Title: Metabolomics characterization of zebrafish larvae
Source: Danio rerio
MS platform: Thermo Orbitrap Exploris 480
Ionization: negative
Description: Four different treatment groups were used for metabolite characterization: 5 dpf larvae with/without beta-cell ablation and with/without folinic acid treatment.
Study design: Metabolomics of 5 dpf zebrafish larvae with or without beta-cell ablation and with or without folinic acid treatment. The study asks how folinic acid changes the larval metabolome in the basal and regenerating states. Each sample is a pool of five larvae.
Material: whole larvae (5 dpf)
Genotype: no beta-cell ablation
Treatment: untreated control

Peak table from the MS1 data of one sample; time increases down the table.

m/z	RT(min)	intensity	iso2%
621.400	2.26	1.4e5	-
307.155	2.26	1.3e5	-
142.957	2.26	9.9e4	-
94.013	2.26	9.2e4	-
434.131	2.26	7.6e4	-
394.227	2.26	7.0e4	-
314.242	2.26	6.7e4	-
240.059	2.28	6.6e5	-
241.057	2.28	5.3e5	-
290.050	2.28	5.3e5	-
437.241	2.28	4.9e5	-
211.134	2.28	4.6e5	-
216.562	2.28	4.3e5	-
388.180	2.28	4.3e5	-
315.197	2.28	3.9e5	-
279.160	2.28	3.0e5	-
224.027	2.28	2.7e5	-
225.025	2.28	2.6e5	-
193.087	2.28	2.6e5	-
241.108	2.28	2.0e5	-
129.019	2.28	2.0e5	-
298.047	2.28	1.9e5	-
371.066	2.28	1.9e5	-
447.064	2.28	1.5e5	-
267.072	2.28	1.5e5	-
210.150	2.28	1.4e5	-
369.192	2.28	1.3e5	-
372.166	2.28	1.3e5	-
167.038	2.28	1.2e5	-
132.827	2.28	1.1e5	-
213.092	2.28	1.0e5	-
149.994	2.28	9.9e4	-
367.196	2.28	9.0e4	-
174.982	2.28	8.9e4	-
280.086	2.28	8.4e4	-
147.019	2.28	8.4e4	-
234.158	2.28	7.9e4	-
91.022	2.28	7.7e4	-
311.150	2.28	6.7e4	-
219.103	2.28	6.6e4	-
220.088	2.29	2.3e5	-
166.040	2.29	1.9e5	-
616.277	2.29	1.7e5	-
528.070	2.29	1.1e5	-
299.044	2.29	1.1e5	-
248.043	2.29	1.0e5	-
227.065	2.29	7.7e4	-
345.032	2.29	7.3e4	-
285.065	2.29	7.0e4	-
110.976	2.30	2.6e5	-
282.066	2.30	1.4e5	-
199.018	2.30	1.4e5	-
237.150	2.30	7.1e4	-
137.986	2.30	7.0e4	-
162.914	2.31	1.9e5	-
173.495	2.31	1.4e5	-
206.155	2.31	1.2e5	-
315.058	2.31	1.1e5	-
179.071	2.31	1.0e5	-
389.183	2.31	9.7e4	-
302.088	2.31	8.9e4	-
248.166	2.31	8.8e4	-
159.919	2.31	8.6e4	-
480.245	2.31	8.4e4	-
466.229	2.31	7.2e4	-
157.123	2.32	7.1e5	-
183.103	2.32	5.0e5	-
234.081	2.32	4.5e5	-
311.186	2.32	4.4e5	-
227.165	2.32	4.1e5	-
211.098	2.32	3.9e5	-
146.966	2.32	3.6e5	-
138.020	2.32	2.8e5	-
313.239	2.32	2.7e5	-
269.176	2.32	2.6e5	-
316.122	2.32	2.6e5	-
209.118	2.32	2.0e5	-
347.996	2.32	1.8e5	-
151.113	2.32	1.6e5	-
195.103	2.32	1.6e5	-
266.070	2.32	1.5e5	-
415.234	2.32	1.5e5	-
257.212	2.32	1.4e5	-
315.012	2.32	1.4e5	-
153.128	2.32	1.1e5	-
337.238	2.32	1.1e5	-
360.149	2.32	9.1e4	-
97.611	2.32	8.5e4	-
623.416	2.32	6.5e4	-
428.184	2.33	5.4e5	-
169.087	2.33	5.3e5	-
373.045	2.33	4.1e5	15
403.234	2.33	4.1e5	-
158.061	2.33	4.0e5	-
448.174	2.33	2.5e5	-
243.197	2.33	2.5e5	-
191.108	2.33	2.5e5	-
324.254	2.33	2.3e5	-
332.038	2.33	1.9e5	-
188.952	2.33	1.8e5	-
280.122	2.33	1.4e5	-
554.203	2.33	1.4e5	-
299.223	2.33	1.3e5	-
221.118	2.33	1.3e5	-
196.134	2.33	1.2e5	-
454.052	2.33	1.1e5	-
315.254	2.33	1.0e5	-
285.171	2.33	9.7e4	-
252.161	2.33	7.8e4	-
251.071	2.33	7.4e4	-
379.118	2.33	7.2e4	-
393.134	2.33	7.0e4	-
149.024	2.33	6.8e4	-
316.140	2.33	6.7e4	-
390.196	2.33	6.4e4	-
166.044	2.33	6.4e4	-
341.197	2.33	6.4e4	-
241.145	2.34	6.1e5	-
182.046	2.34	2.3e5	-
330.138	2.34	2.0e5	-
155.071	2.34	1.6e5	-
190.949	2.34	1.4e5	-
149.010	2.34	1.2e5	-
243.087	2.34	1.1e5	-
226.145	2.34	8.4e4	-
268.155	2.34	8.1e4	-
112.052	2.34	6.8e4	-
249.088	2.36	3.8e5	-
431.184	2.36	2.0e5	-
158.993	2.36	1.1e5	-
162.056	2.36	7.2e4	-
315.145	2.36	6.8e4	-
300.055	2.38	6.3e5	-
328.043	2.38	5.6e5	-
192.067	2.38	4.4e5	-
290.107	2.38	4.2e5	-
336.149	2.38	3.1e5	-
199.134	2.38	2.7e5	-
263.023	2.38	2.3e5	-
97.612	2.38	1.9e5	-
252.088	2.38	1.8e5	-
452.214	2.38	1.7e5	-
119.035	2.38	1.6e5	-
492.242	2.38	1.2e5	-
243.160	2.38	1.1e5	-
97.724	2.38	1.1e5	-
317.140	2.38	1.0e5	-
475.234	2.38	1.0e5	-
429.265	2.38	9.9e4	-
784.633	2.38	9.1e4	-
205.160	2.38	8.4e4	-
449.178	2.38	6.7e4	-
395.244	2.38	6.5e4	-
235.098	2.38	6.5e4	-
225.113	2.38	6.5e4	-
757.614	2.39	6.9e5	-
756.611	2.39	4.9e5	-
852.482	2.39	4.5e5	-
269.249	2.39	4.3e5	-
216.031	2.39	4.3e5	-
255.160	2.39	4.3e5	-
187.134	2.39	2.6e5	-
225.062	2.39	2.6e5	-
364.180	2.39	2.6e5	-
755.607	2.39	2.5e5	-
366.195	2.39	2.4e5	-
444.276	2.39	2.2e5	-
208.047	2.39	2.1e5	-
307.264	2.39	2.1e5	-
401.218	2.39	1.5e5	-
173.025	2.39	1.5e5	-
719.465	2.39	1.5e5	-
178.051	2.39	1.3e5	-
785.636	2.39	1.3e5	-
249.023	2.39	1.3e5	-
186.544	2.39	1.2e5	-
754.604	2.39	1.1e5	-
211.046	2.39	1.1e5	-
283.255	2.39	1.0e5	-
215.129	2.39	9.2e4	-
283.155	2.39	8.2e4	-
253.108	2.39	7.1e4	-
332.117	2.39	7.0e4	-
374.164	2.39	6.9e4	-
320.117	2.39	6.8e4	-
349.275	2.39	6.7e4	-
151.040	2.40	6.4e5	-
241.039	2.40	4.9e5	-
285.207	2.40	4.7e5	-
306.138	2.40	3.0e5	-
417.229	2.40	2.1e5	-
397.187	2.40	1.6e5	-
225.008	2.40	1.4e5	-
285.134	2.40	1.2e5	-
378.196	2.40	1.1e5	-
357.228	2.40	7.8e4	-
333.207	2.40	7.7e4	-
507.202	2.40	7.2e4	-
218.082	2.40	7.0e4	-
210.552	2.40	6.8e4	-
299.027	2.41	5.9e5	-
144.045	2.41	3.6e5	-
300.026	2.41	1.5e5	-
164.035	2.41	1.5e5	-
229.181	2.41	1.2e5	-
400.144	2.41	1.1e5	-
182.119	2.41	9.3e4	-
301.023	2.41	8.8e4	-
426.216	2.41	7.5e4	-
294.138	2.42	7.0e5	-
121.030	2.42	5.3e5	-
380.033	2.42	1.4e5	-
318.175	2.42	1.3e5	-
287.045	2.42	1.0e5	-
504.211	2.42	9.6e4	-
253.075	2.42	9.1e4	-
135.045	2.42	7.1e4	-
127.001	2.43	7.3e5	-
318.022	2.43	3.2e5	-
150.002	2.43	2.3e5	-
830.497	2.43	1.4e5	-
375.202	2.44	6.9e5	-
133.992	2.44	4.7e5	-
146.025	2.44	4.1e5	-
154.991	2.44	3.6e5	-
231.008	2.44	2.6e5	-
354.059	2.44	2.3e5	-
420.116	2.44	1.6e5	-
503.207	2.44	1.6e5	-
278.107	2.44	1.5e5	-
156.987	2.44	1.3e5	-
327.959	2.44	1.1e5	-
223.076	2.44	1.1e5	-
313.012	2.44	1.1e5	-
334.133	2.44	1.0e5	-
256.164	2.44	7.2e4	-
771.517	2.44	7.0e4	-
96.970	2.44	6.8e4	-
77.015	2.44	6.7e4	-
422.076	2.46	3.7e5	-
297.171	2.46	2.6e5	-
279.042	2.46	1.7e5	-
201.113	2.46	1.0e5	-
240.045	2.46	9.5e4	-
257.103	2.46	7.1e4	-
561.379	2.46	6.7e4	-
281.097	2.47	1.3e5	-
396.276	2.47	9.2e4	-
395.207	2.47	8.3e4	-
363.203	2.47	6.5e4	-
88.004	2.48	4.4e5	-
498.289	2.48	3.7e5	-
407.274	2.48	3.7e5	-
281.060	2.48	3.6e5	-
362.164	2.48	2.7e5	-
186.031	2.48	2.3e5	-
425.182	2.48	2.0e5	-
444.081	2.48	1.9e5	-
376.206	2.48	1.5e5	-
206.155	2.48	1.5e5	-
254.096	2.48	1.3e5	-
387.202	2.48	1.3e5	-
489.192	2.48	1.1e5	-
265.148	2.48	1.0e5	-
601.323	2.48	1.0e5	-
357.222	2.48	8.5e4	-
831.500	2.48	7.4e4	-
284.035	2.48	7.4e4	-
185.034	2.48	6.6e4	-
255.088	2.48	6.5e4	-
250.959	2.49	3.3e5	-
118.043	2.49	2.9e5	-
211.055	2.49	2.3e5	-
135.895	2.49	2.2e5	-
780.481	2.49	1.6e5	-
199.035	2.49	1.3e5	-
373.187	2.49	9.9e4	-
521.218	2.49	9.8e4	-
141.017	2.49	8.8e4	-
100.961	2.49	7.8e4	-
152.030	2.50	5.4e5	-
255.081	2.50	3.7e5	-
343.212	2.50	2.5e5	-
272.060	2.50	2.2e5	-
433.289	2.50	1.5e5	-
505.187	2.50	1.4e5	-
365.163	2.50	1.2e5	-
162.982	2.50	7.6e4	-
215.165	2.51	2.7e5	-
92.051	2.51	2.6e5	-
317.161	2.51	2.0e5	-
132.868	2.51	2.0e5	-
270.207	2.51	1.5e5	-
198.034	2.51	1.4e5	-
230.983	2.51	1.3e5	-
94.005	2.51	1.0e5	-
89.611	2.51	8.5e4	-
96.960	2.51	7.8e4	-
434.293	2.51	7.2e4	-
435.305	2.52	4.6e5	-
211.098	2.52	4.4e5	-
271.192	2.52	4.1e5	-
173.118	2.52	4.1e5	-
168.103	2.52	3.6e5	-
772.633	2.52	2.7e5	-
302.070	2.52	2.6e5	-
771.630	2.52	1.9e5	-
790.502	2.52	1.8e5	-
288.128	2.52	1.3e5	-
368.175	2.52	1.2e5	-
770.627	2.52	1.1e5	-
360.148	2.52	9.2e4	-
425.167	2.52	9.2e4	-
313.148	2.52	6.6e4	-
136.991	2.53	1.4e5	-
322.978	2.53	1.3e5	-
122.976	2.53	9.1e4	-
362.172	2.54	3.6e5	-
221.039	2.54	1.4e5	-
259.155	2.54	1.1e5	-
329.176	2.54	1.1e5	-
408.178	2.54	1.0e5	-
404.915	2.54	9.9e4	-
306.102	2.54	7.7e4	-
104.025	2.56	3.8e5	-
267.081	2.56	2.0e5	-
405.178	2.56	7.3e4	-
356.074	2.57	4.6e5	-
97.948	2.57	1.8e5	-
410.219	2.57	7.1e4	-
262.075	2.58	5.6e5	-
269.082	2.58	3.0e5	-
120.057	2.58	2.8e5	-
372.275	2.58	1.6e5	-
273.007	2.58	1.1e5	-
258.992	2.58	1.0e5	-
163.076	2.58	8.4e4	-
98.059	2.58	7.9e4	-
389.291	2.58	6.5e4	-
398.076	2.59	4.9e5	-
309.171	2.59	4.6e5	-
223.798	2.59	4.2e5	-
89.024	2.59	4.1e5	-
221.800	2.59	3.2e5	-
238.076	2.59	2.8e5	-
225.796	2.59	2.5e5	-
185.118	2.59	2.5e5	-
256.192	2.59	1.5e5	-
273.065	2.59	1.4e5	-
134.865	2.59	1.3e5	-
396.060	2.59	1.1e5	-
209.046	2.59	9.9e4	-
227.793	2.59	8.4e4	-
236.105	2.59	8.3e4	-
161.489	2.59	7.5e4	-
304.117	2.59	7.4e4	-
418.045	2.59	7.2e4	-
95.057	2.59	7.2e4	-
297.047	2.59	6.5e4	-
201.150	2.60	2.7e5	-
870.521	2.60	2.6e5	-
239.966	2.60	2.3e5	-
397.187	2.60	2.3e5	-
125.900	2.60	2.2e5	-
809.514	2.60	1.9e5	-
748.522	2.60	1.4e5	-
329.197	2.60	1.4e5	-
237.090	2.60	1.3e5	-
98.171	2.60	8.9e4	-
246.114	2.60	8.6e4	-
127.897	2.60	8.3e4	-
436.217	2.60	6.6e4	-
123.902	2.61	5.3e5	-
159.030	2.61	1.8e5	-
115.076	2.61	1.7e5	-
454.103	2.61	1.6e5	-
181.062	2.61	1.4e5	-
202.546	2.62	7.4e5	-
117.019	2.62	7.2e5	-
288.929	2.62	6.6e5	-
89.024	2.62	6.3e5	-
375.039	2.62	4.2e5	-
161.009	2.62	3.6e5	-
71.014	2.62	2.2e5	-
212.835	2.62	1.9e5	-
214.833	2.62	1.8e5	-
164.047	2.62	1.1e5	-
398.291	2.62	1.1e5	-
241.964	2.62	1.0e5	-
216.830	2.62	9.6e4	-
178.062	2.62	8.5e4	-
203.544	2.62	8.1e4	-
188.065	2.62	7.9e4	-
195.078	2.62	7.9e4	-
867.540	2.62	7.0e4	-
257.176	2.63	5.9e5	-
446.096	2.63	5.8e5	-
869.517	2.63	4.7e5	-
227.129	2.63	4.1e5	-
213.113	2.63	3.6e5	-
